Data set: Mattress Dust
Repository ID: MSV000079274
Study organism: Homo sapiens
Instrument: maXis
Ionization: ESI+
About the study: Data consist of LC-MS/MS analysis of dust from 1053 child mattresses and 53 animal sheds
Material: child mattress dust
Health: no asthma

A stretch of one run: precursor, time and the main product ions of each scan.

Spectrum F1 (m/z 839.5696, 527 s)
m/z Intensity
839.5710 100.0

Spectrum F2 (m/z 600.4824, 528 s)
m/z Intensity
311.2945 100.0
215.1281 85.7
600.4835 27.2
312.2968 22.9
216.1306 13.5
125.0960 2.8
313.3013 2.5

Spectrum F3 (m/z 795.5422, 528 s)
m/z Intensity
795.5441 100.0

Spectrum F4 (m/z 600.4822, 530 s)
m/z Intensity
311.2942 100.0
215.1278 95.5
600.4833 25.3
312.2978 21.0
216.1312 10.5
313.2994 2.6

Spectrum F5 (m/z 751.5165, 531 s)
m/z Intensity
751.5151 100.0
751.6506 1.5

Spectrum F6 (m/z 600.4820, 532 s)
m/z Intensity
311.2945 100.0
215.1277 98.4
600.4827 28.5
312.2963 22.4
216.1305 11.2
125.0967 5.3
313.3021 5.1

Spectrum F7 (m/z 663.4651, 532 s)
m/z Intensity
663.4648 100.0

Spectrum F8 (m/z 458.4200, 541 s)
m/z Intensity
339.3259 100.0
340.3282 26.9
458.4201 12.0
341.3313 5.3

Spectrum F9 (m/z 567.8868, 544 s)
m/z Intensity
311.2944 100.0
185.1168 69.9
144.0753 42.3
166.0901 37.7
133.0851 33.0
188.1032 28.1
265.1638 24.7

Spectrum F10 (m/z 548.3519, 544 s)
m/z Intensity
548.3525 100.0
133.0855 6.0
333.1897 4.5
177.1105 3.7
546.4049 3.6
545.3760 3.5
377.2150 3.1
144.0771 2.9
164.0745 2.9

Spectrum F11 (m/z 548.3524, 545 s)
m/z Intensity
548.3527 100.0
144.0767 6.1
333.1893 4.2
377.2115 3.7
545.8447 3.7
133.0845 3.1
545.3478 3.0

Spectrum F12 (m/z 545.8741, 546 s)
m/z Intensity
144.0782 100.0
215.1835 98.7
133.0886 92.8
177.1119 88.9
377.2189 80.4
289.1583 76.5

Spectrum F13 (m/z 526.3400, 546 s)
m/z Intensity
526.3392 100.0
133.0862 5.3
144.0765 4.3
523.3362 3.1
333.1878 2.8
378.2149 2.4
177.1102 2.1

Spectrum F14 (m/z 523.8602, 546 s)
m/z Intensity
177.1127 100.0
133.0872 91.4
144.0750 82.7
333.1870 63.8
377.2148 60.8
188.1054 44.2
481.2606 39.5

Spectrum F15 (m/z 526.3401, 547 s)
m/z Intensity
526.3394 100.0
333.1842 3.6
166.0889 3.3
133.0876 2.2
377.2103 2.0
421.2450 1.8
523.3366 1.7

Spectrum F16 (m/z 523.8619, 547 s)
m/z Intensity
333.1882 100.0
144.0744 97.5
377.2158 79.2
166.0905 66.3
133.0879 57.1
289.1637 52.5
177.1125 47.5
385.1886 44.2

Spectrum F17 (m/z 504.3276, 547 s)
m/z Intensity
504.3263 100.0
144.0780 5.3
311.2938 4.9
133.0869 4.1
166.0899 3.8
501.3181 3.7
501.3749 3.3
463.2503 3.0
312.2986 2.8
289.1583 2.8
333.1883 2.8
502.3774 2.6
501.8209 2.5
177.1108 2.4
377.2128 2.2

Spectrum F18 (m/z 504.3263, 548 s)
m/z Intensity
504.3267 100.0
501.3705 3.6
311.2911 3.6
133.0867 3.4
501.8206 3.0
502.3785 2.9
144.0752 2.8
166.0883 2.8
377.2134 2.5
333.1914 2.3
481.2668 2.0

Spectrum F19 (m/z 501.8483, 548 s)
m/z Intensity
177.1110 100.0
311.2964 85.6
144.0746 80.2
221.1354 75.7
166.0894 71.2
333.1898 62.1
133.0854 60.9
421.2337 60.9
188.1004 51.0
377.2154 48.2
312.2918 43.6

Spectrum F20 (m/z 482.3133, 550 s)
m/z Intensity
482.3140 100.0
177.1124 5.8
479.8072 5.7
333.1898 3.8
377.2158 3.4
479.3045 3.2
133.0856 3.0
166.0902 2.2
221.1378 1.8
480.3079 1.7

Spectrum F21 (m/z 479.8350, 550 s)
m/z Intensity
133.0851 100.0
144.0764 55.2
377.2154 50.5
333.1892 45.0
177.1136 44.8
289.1609 40.5
188.1033 36.5
421.2394 28.4

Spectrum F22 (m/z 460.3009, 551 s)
m/z Intensity
460.3007 100.0
311.2938 35.6
133.0868 11.6
457.7920 10.3
339.3243 9.8
312.2951 8.5
144.0770 5.7
458.4146 5.2
359.2467 4.8
177.1122 4.5
377.2087 4.1
458.2976 3.9
166.0909 3.8

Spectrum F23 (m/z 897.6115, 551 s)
m/z Intensity
897.6127 100.0
427.2090 4.2

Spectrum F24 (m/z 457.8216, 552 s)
m/z Intensity
311.2938 100.0
339.3237 24.8
177.1123 21.4
352.3547 17.0
144.0759 13.5
133.0873 12.8
437.2302 12.5
312.3001 12.0
419.2184 11.1
277.0934 10.0
377.2190 8.2
427.2988 7.8
289.1584 7.5

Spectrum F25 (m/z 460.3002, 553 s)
m/z Intensity
460.2993 100.0
311.2953 31.8
339.3267 12.2
333.1827 10.2
421.1891 10.2
144.0757 8.9
458.4209 8.6
377.2163 7.4
312.2972 7.2
359.2457 6.7
177.1107 6.4

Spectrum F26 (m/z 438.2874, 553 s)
m/z Intensity
438.2866 100.0
435.7844 11.7
435.2802 8.5

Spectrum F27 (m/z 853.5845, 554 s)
m/z Intensity
853.5857 100.0
177.1113 1.3

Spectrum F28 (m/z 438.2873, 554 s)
m/z Intensity
438.2872 100.0
435.7865 15.7
189.1642 11.6
435.2794 10.3

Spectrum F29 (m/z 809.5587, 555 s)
m/z Intensity
809.5596 100.0
427.2096 1.4

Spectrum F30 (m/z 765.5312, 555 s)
m/z Intensity
765.5325 100.0
283.2673 2.8

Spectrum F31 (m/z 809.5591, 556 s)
m/z Intensity
809.5587 100.0

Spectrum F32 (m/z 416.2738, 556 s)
m/z Intensity
283.2683 100.0

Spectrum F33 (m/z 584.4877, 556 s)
m/z Intensity
311.2935 100.0
199.1329 87.8
584.4868 24.7
312.2971 24.6
200.1373 9.7
313.3039 3.8
109.1005 2.3

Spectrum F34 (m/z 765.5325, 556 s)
m/z Intensity
765.5334 100.0
133.0872 0.5

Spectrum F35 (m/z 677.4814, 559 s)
m/z Intensity
677.4814 100.0
674.4547 1.1

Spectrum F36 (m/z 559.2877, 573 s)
m/z Intensity
559.2877 100.0
439.3393 7.9
479.3326 3.1
142.9380 2.3
440.3398 1.6
391.2838 1.4
556.3679 1.1

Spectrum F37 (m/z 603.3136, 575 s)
m/z Intensity
603.3142 100.0
483.3627 7.5
311.2920 5.1
484.3658 4.1

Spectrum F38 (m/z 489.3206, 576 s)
m/z Intensity
489.3211 100.0
133.0856 12.0
333.1874 6.8
481.2582 6.3
377.2080 5.4

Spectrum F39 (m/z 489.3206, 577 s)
m/z Intensity
489.3216 100.0
421.2403 7.9
333.1843 6.5
166.0909 5.7
133.0889 5.3

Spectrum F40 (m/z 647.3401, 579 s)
m/z Intensity
647.3406 100.0
527.3943 5.3
